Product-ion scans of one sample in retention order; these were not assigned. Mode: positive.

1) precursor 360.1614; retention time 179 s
strong (>30%): 163.074
medium (5-30%): 164.081 149.014 344.088 163.111 319.105 326.210 105.022 249.182 247.177 163.035 175.068 231.121 262.042 205.066 105.034 126.064 343.210 254.094 229.101 211.130 178.092 275.200 325.202 267.126 321.123 289.160 305.095

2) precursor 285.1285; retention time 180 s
strong (>30%): 285.126
medium (5-30%): 206.132 183.099 227.126 149.087 95.085 182.128 155.103 177.129 107.064 127.085 233.059 183.055 109.105 251.135 283.168 251.099
weak (<5%): 249.187 101.061 181.166 265.843 109.057 95.070 251.168

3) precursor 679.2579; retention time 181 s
strong (>30%): 365.130 337.105
medium (5-30%): 338.111 338.085 367.186 117.072 365.013 344.154 366.129 339.127 243.070 330.208 336.972 167.080 419.195 277.078 351.161 165.041 271.048 368.149 457.177 207.011 381.072 531.219 310.166 391.073 423.189
weak (<5%): 311.072

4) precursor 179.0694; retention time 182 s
strong (>30%): 179.068
medium (5-30%): 120.089 161.060 119.048 151.086 163.122 147.034 162.053 160.998 109.029 169.059

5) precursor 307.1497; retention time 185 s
strong (>30%): 307.146 289.146
medium (5-30%): 305.140 163.094 284.019 153.086 145.077 169.104 150.056 268.990 118.087 149.090 289.031 181.125 211.093 305.216 167.060 174.099 236.164 245.204 305.089 288.108 291.135 197.082 166.052 165.080 265.116
weak (<5%): 159.109

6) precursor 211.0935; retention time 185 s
strong (>30%): 211.093
medium (5-30%): 149.059 105.035
weak (<5%): 175.151 193.165 167.068 141.094 209.152 194.040 150.065 160.120 195.047 122.096 150.056 123.124 192.144 195.103 169.102 170.149 168.062 156.818 144.169

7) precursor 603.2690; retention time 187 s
strong (>30%): 181.051 255.079 365.140 415.146 209.087 417.121 245.072 305.140 210.078 185.080 167.070 263.081 227.099 205.111 337.125 124.055 267.161
medium (5-30%): 307.145 337.071 168.039 359.109 316.165 192.058 308.164 153.050 318.061 376.147 163.027

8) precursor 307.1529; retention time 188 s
strong (>30%): 307.152
medium (5-30%): 159.060 265.068 203.074 194.092 145.034 127.080 181.038 183.097 230.098 223.105 145.088 189.128 221.104 267.086 271.192 305.079 305.137 93.073
weak (<5%): 173.078 183.205 195.075 285.074 185.087 291.072 291.160 289.158 249.121

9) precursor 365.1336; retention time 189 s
strong (>30%): 139.077 267.095 124.059 181.036 111.073 327.218 156.118 133.065 175.070 363.113 167.060 309.179 313.097 285.180 189.098 121.099 257.113 347.155 167.119 327.178 349.154 143.111 229.034 348.175 312.980 289.013 264.142 363.162

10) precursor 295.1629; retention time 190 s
strong (>30%): 295.163
medium (5-30%): 277.152 121.041 277.087 278.158 167.095 293.175
weak (<5%): 187.113 251.154 107.090 151.030 111.070 177.110 276.123 229.033 168.961 171.082 215.143 195.142 95.078 277.046 277.223 93.042 122.040 179.005 139.027 293.100 159.072

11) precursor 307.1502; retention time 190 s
strong (>30%): 307.151 291.133
medium (5-30%): 273.075 305.121 291.085 121.071 159.951 291.198 265.137 305.158 255.180 223.135 227.141 227.088 123.051 167.071 272.173 267.108 253.120 133.070 305.078 288.073 291.260 195.106 271.145 174.096 242.122 269.015

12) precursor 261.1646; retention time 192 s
strong (>30%): 243.150 245.138 183.138 245.100 185.145 201.086 216.016 189.119 191.132 107.090 195.120 199.101 207.125 215.151
medium (5-30%): 165.099 226.125 227.111 150.104 92.085 232.063 232.118 183.113 259.075 219.141 112.973 225.149 109.102

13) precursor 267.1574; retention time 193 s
strong (>30%): 249.151 168.102 209.119 159.064 167.076 251.129 125.061 197.110 101.022 234.860 93.050 251.102 204.106 154.128 163.112 207.174 249.115
medium (5-30%): 197.046 220.096 251.169 149.096 207.147 183.038 223.127 127.086 161.045 117.056 160.972

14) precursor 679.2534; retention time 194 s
strong (>30%): 365.135 337.105
medium (5-30%): 366.116 366.139 338.111 335.185 365.180 367.217 365.064 363.171 367.187 333.153 307.138 249.100 91.043
weak (<5%): 181.052 336.987 658.425 181.111 379.226 331.026 337.039 403.251 479.123 290.051 157.089 363.133 397.256

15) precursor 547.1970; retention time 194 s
strong (>30%): 337.105
medium (5-30%): 338.102 233.084 335.182 339.112 279.157 512.211 181.044 251.096 547.189 529.215 336.851 512.289 335.139 337.004 231.101
weak (<5%): 149.029 544.245 233.122 251.130 167.082 213.110 258.156 306.188 325.085 325.202 494.246 234.073

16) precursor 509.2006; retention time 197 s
strong (>30%): 181.048
medium (5-30%): 343.098 182.053 199.055 325.088
weak (<5%): 344.106 180.995

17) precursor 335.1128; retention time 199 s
strong (>30%): 267.048 149.058 221.079 197.008 179.005 105.036 298.178 225.056 318.184 299.139 97.015 314.039 176.078 107.089 230.057 301.169 285.043
medium (5-30%): 261.129 241.091 285.130 222.081 333.203 283.992 315.091 169.083 267.001 199.103 285.069

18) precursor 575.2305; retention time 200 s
strong (>30%): 365.133
medium (5-30%): 366.141 233.078 245.134 227.129 149.067 293.137 337.096 365.198 263.095 261.102 445.200 262.116 163.113 151.037 303.029 181.121 263.132 243.084 306.156 505.205 207.064 173.086 253.148 489.374
weak (<5%): 162.065 311.190 322.020

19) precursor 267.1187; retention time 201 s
strong (>30%): 249.116 249.150 191.102 163.109 247.069 99.040 123.116 95.048 251.199
medium (5-30%): 233.146 248.132 260.110 203.065 181.122 209.122 182.022 189.106 265.106 165.093 215.144 231.120

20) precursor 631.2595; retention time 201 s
strong (>30%): 181.049 343.100
medium (5-30%): 253.138 289.152 199.058 421.129 97.059 343.038 474.658 421.212 235.123 171.102 337.104 344.100 267.172 229.083 254.139 325.075 218.119 336.164 183.026 143.078 209.063 301.202 135.074 229.134 528.209 317.151

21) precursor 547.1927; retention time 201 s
strong (>30%): 337.101
medium (5-30%): 338.110 233.077
weak (<5%): 335.169 335.189 234.081 329.168 181.046 337.005 309.165 313.068 337.022 240.104 199.033 262.109 259.074 307.155 531.236 269.114 185.092 322.072 234.039 335.311 176.109 209.099 471.205 515.313 155.111

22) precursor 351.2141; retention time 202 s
strong (>30%): 351.213
medium (5-30%): 349.171 181.081 235.201 286.151 185.050 193.118 235.140 261.002 161.128 349.130 317.089 333.182 179.007 234.084 125.088 229.180 183.199 317.130 314.142 167.070 236.130 153.086 185.104 333.140
weak (<5%): 295.144 283.034 334.297

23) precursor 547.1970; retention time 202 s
strong (>30%): 337.101
medium (5-30%): 338.106 233.076 337.017
weak (<5%): 337.195 189.132 335.142 112.076 325.146 201.063 339.101 484.249 145.045 335.170 275.101 262.126 283.074 395.183 526.277 263.132 234.090 261.089 149.062 299.114 109.067 242.096 340.315 149.135

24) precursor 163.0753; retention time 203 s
strong (>30%): 163.076 105.035

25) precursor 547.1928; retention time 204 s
strong (>30%): 337.099
medium (5-30%): 233.078 338.097 335.160 234.087
weak (<5%): 216.141 152.118 538.512 339.105 253.106 193.130 285.129 182.031 409.150 243.114 323.130 233.957 155.075 225.154 148.077 401.144 207.089 224.019 385.092 381.171 305.135 209.120 292.112

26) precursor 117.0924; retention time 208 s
strong (>30%): 117.090
medium (5-30%): 75.044 89.060 108.080

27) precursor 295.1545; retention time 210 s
strong (>30%): 277.184 237.148 279.130 293.150 133.101 193.118 171.121 179.102 181.084 165.996 278.023 99.051 187.081 139.119 279.214 192.129 278.098 259.202 173.088 191.121 273.077 230.975 279.107 137.096 261.126 209.116 225.106 254.001

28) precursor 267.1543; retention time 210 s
strong (>30%): 267.156
medium (5-30%): 179.136 103.044 179.086 182.073 145.091 225.166 151.045 113.099 168.115 249.153 164.104 231.211 224.142 209.091 179.106 171.069 207.035 250.185 167.113 265.073 99.049 227.047 183.118 247.141 205.090
weak (<5%): 149.054 248.988

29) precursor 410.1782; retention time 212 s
strong (>30%): 410.176
medium (5-30%): 209.103 391.245 363.240 393.253 139.078 295.165 373.139 374.203 278.166 302.089 393.168 391.188 395.222 268.066 233.078 236.157 177.054 157.104 313.188 129.049 247.084 319.146 187.139 390.233 244.078 408.198 220.124

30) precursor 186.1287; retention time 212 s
strong (>30%): 186.128 123.114 167.105 168.109 121.100 167.142 163.114 98.108 141.055
medium (5-30%): 169.095

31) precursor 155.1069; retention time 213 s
strong (>30%): 155.109
medium (5-30%): 95.089 119.084 109.101 137.095 113.057 99.044 111.072 93.064 93.012 113.037 136.119 109.072 95.069 106.041 127.111 137.068 101.061 99.069 97.049 117.067
weak (<5%): 95.127 114.953

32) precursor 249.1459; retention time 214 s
strong (>30%): 232.118 95.046 233.192 195.141 143.114 189.084 147.118 181.090 105.072 205.008 212.064 231.144

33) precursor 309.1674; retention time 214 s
strong (>30%): 309.172
medium (5-30%): 227.160 291.170 129.072 266.159 183.091 285.065 292.234 111.086 229.159 105.036 157.084 193.073 177.116 207.108 225.075 257.154 251.094 148.140 107.084 208.134 233.095 173.076 147.073 194.106 233.155 189.113 157.103

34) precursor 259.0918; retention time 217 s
strong (>30%): 259.095
medium (5-30%): 199.094 184.106 212.205 101.063 243.151 97.062 201.089 219.095 241.133 182.105 221.160 135.073 241.167 181.122 223.163 189.127 155.940 224.106
weak (<5%): 193.119

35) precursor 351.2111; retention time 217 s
strong (>30%): 351.208 349.202
medium (5-30%): 349.145 335.165 191.100 211.133 209.130 291.104 177.056 217.074 315.162 335.216 145.095 177.133 189.064 153.096 221.088 279.172 141.045 212.134 99.043 185.116 249.106 170.117 233.149 202.103 177.095 211.090

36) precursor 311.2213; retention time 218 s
strong (>30%): 211.161 309.107 275.204 183.169 293.212 189.134 131.022 121.068 267.127 291.161 107.085 113.062 163.096 152.029 309.223 174.093 177.136 157.085 185.126 250.895 257.187 151.108 258.128 171.118 173.117 293.176 197.095 137.094

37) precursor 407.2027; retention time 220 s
strong (>30%): 407.202
medium (5-30%): 251.129 405.193 357.240 293.135 371.251 123.082 173.123 120.074 167.078 310.168 305.079 390.195 225.153 263.141 293.213 345.168 347.225 354.192 107.867 306.134 387.231 135.098 217.133 251.058 287.059 286.179 354.105

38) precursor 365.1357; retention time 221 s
strong (>30%): 365.133
medium (5-30%): 363.182 347.176 123.079 165.090 349.185 363.224 251.181 327.189 109.105 94.078 177.093 326.020 208.095 252.199 211.072 144.896 249.124 115.085 165.056 329.182
weak (<5%): 225.090 119.086 233.110 193.125 207.148 127.107 201.149

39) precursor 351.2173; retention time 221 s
strong (>30%): 211.138 349.195 349.176 301.104 151.102 333.125 193.124 236.121
medium (5-30%): 153.125 175.017 279.150 195.134 333.198 85.068 165.085 239.094 334.122 109.063 191.131 233.146 314.154 334.292 335.157 228.157 347.198 127.071 309.056 273.157

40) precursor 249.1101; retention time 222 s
strong (>30%): 109.067 183.062 213.133 111.084 233.126 223.105 166.083 170.049 175.003 243.052 103.055 207.129

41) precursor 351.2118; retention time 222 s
strong (>30%): 351.212
medium (5-30%): 349.201 91.056 349.167 207.089 333.291 349.084 175.045 213.166 145.014 211.105 269.074 152.088 193.160 121.069 331.147 184.094 235.122 333.213 168.108 181.093 99.045 143.108 253.179
weak (<5%): 163.117 99.030 211.139 343.115

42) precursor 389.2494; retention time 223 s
strong (>30%): 389.247
medium (5-30%): 227.127 352.123 338.124 373.190 245.138 249.096 371.176 339.094 373.170 369.141 351.126 185.073 255.807 303.987 372.142 387.238 342.175 153.055 215.092 265.069 279.085 281.117 373.151 358.155 101.064 353.235 167.105

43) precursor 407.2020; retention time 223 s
strong (>30%): 407.205 293.120 251.118 373.151 405.241
medium (5-30%): 160.995 183.120 371.225 233.085 182.094 115.075 375.219 169.121 205.109 102.064 163.062 237.015 357.230 389.176 149.031 114.106 143.105 183.149 349.239 105.027 168.037 405.197 365.121

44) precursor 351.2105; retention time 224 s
strong (>30%): 351.214
medium (5-30%): 349.155 195.093 213.111
weak (<5%): 333.189 97.065 161.091 247.084 349.195 222.048 224.099 185.137 290.022 139.146 165.068 147.115 207.067 275.166 305.162 167.084 184.071 297.062 232.071 263.075 277.209 158.012 189.124 214.108

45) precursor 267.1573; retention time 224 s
strong (>30%): 267.155
medium (5-30%): 187.120 251.945 239.121 183.096 185.081 133.095 99.045 156.111 251.120 170.082 135.045 209.125 249.060 265.095 249.172 155.141 101.058 109.063 173.065 249.133 149.129 125.897 222.159 247.093 163.126

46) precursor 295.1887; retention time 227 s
strong (>30%): 295.185 211.169 209.127
medium (5-30%): 259.202 203.142 293.123 254.152 123.084 179.099 191.207 276.163 165.110 177.118 265.139 198.119 111.079 98.066 182.094 139.027 229.121 125.069 172.120 179.132 121.102 241.119 277.224 208.109 283.141

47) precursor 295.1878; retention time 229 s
strong (>30%): 295.187 209.116 125.089 277.172 209.083 277.219 160.989 155.110 123.113 211.147 241.123 251.141 97.072 203.082 275.199 219.213
medium (5-30%): 105.031 121.059 149.091 250.857 158.055 237.091 275.169 175.083 199.153 241.203 263.012 85.067

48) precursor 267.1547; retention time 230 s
strong (>30%): 99.039 250.156 179.107 249.150 249.080 95.075 251.159 202.120 123.067 191.147 109.104 97.025 145.100 127.074 133.103 205.147 222.103 230.191 121.085 122.048 248.132 217.165

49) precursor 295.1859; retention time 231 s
strong (>30%): 209.116
medium (5-30%): 293.126 277.160 211.062 293.161 210.123 279.152 237.087 235.149 261.167 197.020 133.065 279.109 99.084 259.165 234.117 125.051 267.056 185.135 139.090 105.073 179.104 259.108 97.069 133.088 255.137 167.082 207.134

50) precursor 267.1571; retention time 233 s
strong (>30%): 267.156
medium (5-30%): 95.048 121.106 248.070 172.105 249.228 93.074 214.997 231.116 111.030 249.151 260.083 183.096 191.100 233.084 251.178 243.087 163.072 227.047 181.070

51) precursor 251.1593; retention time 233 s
strong (>30%): 251.159
medium (5-30%): 131.087 141.098 149.064 235.215 248.984 178.117 234.118 157.104 235.143

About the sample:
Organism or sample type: Homo sapiens
Mass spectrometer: maXis
Sample: material: skin swab; extract: 80% methanol; treatment: decomposition of donor body outdoors; method: reverse phase C18, positive ESI, maXis II; clinical group: deceased
Dataset: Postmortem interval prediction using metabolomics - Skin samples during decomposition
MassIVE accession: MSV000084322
